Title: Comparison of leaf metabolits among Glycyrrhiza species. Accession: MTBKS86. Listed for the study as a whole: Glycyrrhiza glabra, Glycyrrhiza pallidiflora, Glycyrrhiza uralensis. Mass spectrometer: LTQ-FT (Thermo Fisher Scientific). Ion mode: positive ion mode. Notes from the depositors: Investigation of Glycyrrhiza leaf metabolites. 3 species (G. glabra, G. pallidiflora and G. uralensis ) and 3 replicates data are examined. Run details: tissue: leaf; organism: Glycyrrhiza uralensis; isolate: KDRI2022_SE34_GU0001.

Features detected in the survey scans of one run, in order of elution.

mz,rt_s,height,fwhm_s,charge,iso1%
471.220,2176,3.0e4,14,-,-
505.258,2176,2.6e4,7,-,-
311.995,2176,2.2e4,7,-,-
704.326,2178,6.3e4,8,2,65
715.352,2178,3.3e4,10,-,-
642.234,2178,3.1e4,9,-,-
710.396,2178,2.9e4,11,-,-
647.188,2178,2.4e4,9,-,-
625.234,2178,2.4e4,7,-,-
647.205,2178,2.0e4,7,-,-
819.403,2180,9.5e4,9,1,35
639.338,2180,8.6e4,7,-,-
854.390,2180,8.2e4,7,1,40
854.422,2180,6.6e4,7,1,47
308.001,2180,6.4e4,21,-,-
859.345,2180,4.9e4,9,-,-
378.025,2180,4.3e4,239,1,28
700.291,2180,3.9e4,6,-,-
801.350,2180,3.3e4,7,-,-
859.377,2180,3.2e4,7,-,-
939.385,2180,3.1e4,6,-,-
477.285,2180,2.9e4,8,-,-
1059.355,2180,2.6e4,6,-,-
1407.641,2180,2.6e4,8,-,-
934.429,2180,2.4e4,6,-,-
819.358,2180,2.1e4,9,-,-
756.411,2180,2.0e4,25,-,-
790.409,2180,1.8e4,44,-,-
395.134,2182,7.9e4,9,-,-
790.424,2182,7.6e4,15,1,44
891.421,2182,6.1e4,9,-,-
886.466,2182,5.0e4,9,1,49
515.125,2182,4.8e4,9,-,-
479.103,2182,3.2e4,5,-,-
808.434,2182,2.6e4,43,-,-
1016.986,2182,2.4e4,12,2,77
497.097,2182,2.0e4,12,-,-
217.565,2182,1.8e4,7,-,-
661.198,2183,8.3e4,5,-,-
1021.419,2183,6.3e4,10,1,63
432.118,2183,5.0e4,8,2,50
421.142,2183,4.8e4,7,-,-
421.154,2183,4.7e4,5,-,-
638.187,2183,3.9e4,7,2,64
825.238,2183,3.0e4,7,-,-
423.633,2183,2.7e4,5,-,-
825.266,2183,2.4e4,7,-,-
307.994,2183,2.0e4,151,-,-
215.086,2183,1.8e4,8,-,-
217.564,2183,1.7e4,8,-,-
1127.383,2184,4.5e4,8,1,52
1149.365,2184,3.9e4,7,-,-
740.337,2186,5.3e4,7,2,50
747.326,2186,3.6e4,8,2,97
863.229,2186,2.5e4,8,-,-
392.192,2187,3.2e4,6,-,-
579.112,2189,2.3e4,10,-,-
858.435,2189,1.8e4,14,-,-
843.455,2189,1.7e4,18,-,-
398.186,2190,5.7e4,7,1,27
398.193,2190,3.7e4,8,-,-
505.265,2191,7.8e4,10,-,-
308.001,2191,5.5e4,14,-,-
579.245,2191,3.7e4,7,-,-
810.400,2191,3.0e4,22,-,-
896.357,2191,1.7e4,7,-,-
807.346,2193,8.8e4,7,1,38
487.254,2193,8.5e4,7,-,-
392.192,2193,3.8e4,10,-,-
718.301,2193,2.6e4,11,-,-
807.302,2193,2.2e4,7,-,-
784.267,2194,5.5e4,7,1,34
621.182,2194,5.5e4,8,1,39
783.338,2194,4.4e4,5,2,89
397.147,2194,3.4e4,11,-,-
789.223,2194,2.8e4,10,-,-
767.241,2194,2.4e4,7,-,-
807.331,2194,2.1e4,5,-,-
561.124,2196,7.2e4,8,1,22
265.552,2197,4.1e4,6,-,-
283.060,2197,4.1e4,6,-,-
790.326,2197,2.7e4,7,-,-
747.342,2197,2.6e4,15,-,-
265.555,2197,2.5e4,8,2,47
824.371,2197,2.4e4,7,-,-
853.220,2197,2.1e4,5,-,-
1083.203,2198,5.7e4,7,1,59
897.413,2198,5.6e4,7,1,73
377.042,2198,4.9e4,36,-,-
971.486,2198,4.4e4,6,1,37
548.140,2198,3.9e4,7,-,-
742.386,2198,3.7e4,17,-,-
1078.248,2198,2.9e4,8,-,-
266.059,2198,2.6e4,7,-,-
265.559,2198,2.5e4,8,-,-
265.557,2198,2.4e4,8,2,49
271.188,2198,2.2e4,20,-,-
912.351,2198,1.9e4,11,-,-
841.408,2198,1.9e4,19,-,-
729.332,2198,1.8e4,17,-,-
803.368,2203,2.5e4,7,-,-
700.290,2203,2.5e4,9,-,-
556.260,2203,1.7e4,14,-,-
308.001,2204,6.2e4,19,-,-
798.414,2204,2.5e4,6,-,-
875.372,2206,9.6e4,8,1,48
870.417,2206,6.5e4,8,1,52
655.333,2206,4.6e4,7,1,50
547.125,2206,4.6e4,7,1,35
379.039,2206,3.3e4,21,-,-
835.380,2206,3.1e4,7,-,-
835.350,2206,2.8e4,8,1,62
259.068,2206,2.5e4,8,-,-
351.144,2206,2.3e4,8,-,-
673.344,2206,2.1e4,7,-,-
359.747,2206,1.9e4,52,-,-
817.387,2207,9.6e4,8,1,47
702.273,2207,7.7e4,8,-,-
702.294,2207,5.4e4,10,-,-
987.482,2207,5.2e4,8,1,42
853.242,2207,4.1e4,8,1,56
817.371,2207,3.0e4,5,-,-
817.342,2207,2.6e4,5,-,-
704.245,2207,2.5e4,4,2,89
351.153,2207,2.0e4,8,-,-
1218.435,2208,9.1e4,7,1,57
258.559,2208,6.7e4,9,2,17
1063.276,2208,3.4e4,7,-,-
516.628,2208,3.0e4,9,-,-
1127.415,2208,3.0e4,12,-,-
1068.982,2208,2.5e4,11,-,-
493.280,2208,1.8e4,11,-,-
258.569,2210,9.1e4,11,2,17
259.069,2210,8.5e4,11,-,-
258.566,2210,7.3e4,9,-,-
1055.217,2210,6.3e4,8,1,31
539.097,2210,6.1e4,12,1,38
516.632,2210,6.0e4,7,-,-
258.561,2210,5.9e4,9,2,19
907.416,2210,5.7e4,14,1,39
516.612,2210,5.4e4,8,-,-
892.166,2210,4.8e4,9,1,28
536.108,2210,4.8e4,9,2,94
902.461,2210,4.6e4,14,1,48
794.173,2210,4.2e4,7,2,102
269.076,2210,3.6e4,11,-,-
258.572,2210,3.4e4,11,2,44
269.079,2210,3.0e4,9,-,-
516.641,2210,2.5e4,8,-,-
527.603,2210,2.1e4,8,-,-
539.127,2210,2.1e4,13,-,-
610.212,2210,2.0e4,12,-,-
344.412,2210,1.9e4,5,-,-
527.622,2210,1.8e4,8,-,-
534.161,2211,6.0e4,9,1,39
1055.173,2211,4.9e4,8,1,46
413.213,2211,3.1e4,8,-,-
311.995,2211,2.0e4,8,-,-
663.229,2211,1.8e4,7,-,-
1050.290,2212,8.4e4,8,1,55
1068.481,2212,2.9e4,12,-,-
1125.326,2212,1.9e4,12,1,54
1125.377,2212,1.8e4,12,-,-
412.200,2214,6.1e4,7,1,25
928.283,2214,3.0e4,5,-,-
1071.210,2214,2.5e4,9,-,-
928.318,2214,2.3e4,5,-,-
359.754,2214,1.8e4,46,-,-
379.039,2215,3.3e4,14,-,-
380.032,2216,6.8e4,29,-,-
538.192,2216,4.7e4,10,-,-
521.166,2216,3.8e4,8,-,-
644.277,2216,2.3e4,5,-,-
461.237,2218,4.1e4,4,-,-
959.484,2218,3.7e4,9,1,54
731.347,2218,3.7e4,13,1,26
954.529,2218,2.8e4,9,1,51
767.240,2218,2.6e4,6,-,-
519.150,2218,2.6e4,9,-,-
351.153,2218,2.5e4,7,-,-
540.613,2218,2.3e4,33,-,-
716.286,2218,2.2e4,13,-,-
880.361,2218,2.0e4,9,-,-
543.148,2218,1.7e4,7,-,-
702.294,2219,8.3e4,9,1,29
577.119,2219,4.8e4,9,-,-
351.144,2219,2.7e4,6,-,-
483.221,2220,9.4e4,7,1,26
461.239,2220,4.6e4,6,-,-
478.265,2220,4.0e4,6,-,-
605.187,2220,2.8e4,7,-,-
552.266,2222,2.2e4,9,-,-
676.218,2223,5.3e4,7,1,54
271.188,2226,2.1e4,12,-,-
477.212,2226,1.7e4,6,-,-
918.456,2228,3.6e4,10,1,41
469.354,2228,3.5e4,117,-,-
923.411,2228,3.3e4,11,1,47
1231.612,2228,2.0e4,6,-,-
450.234,2228,1.8e4,6,-,-
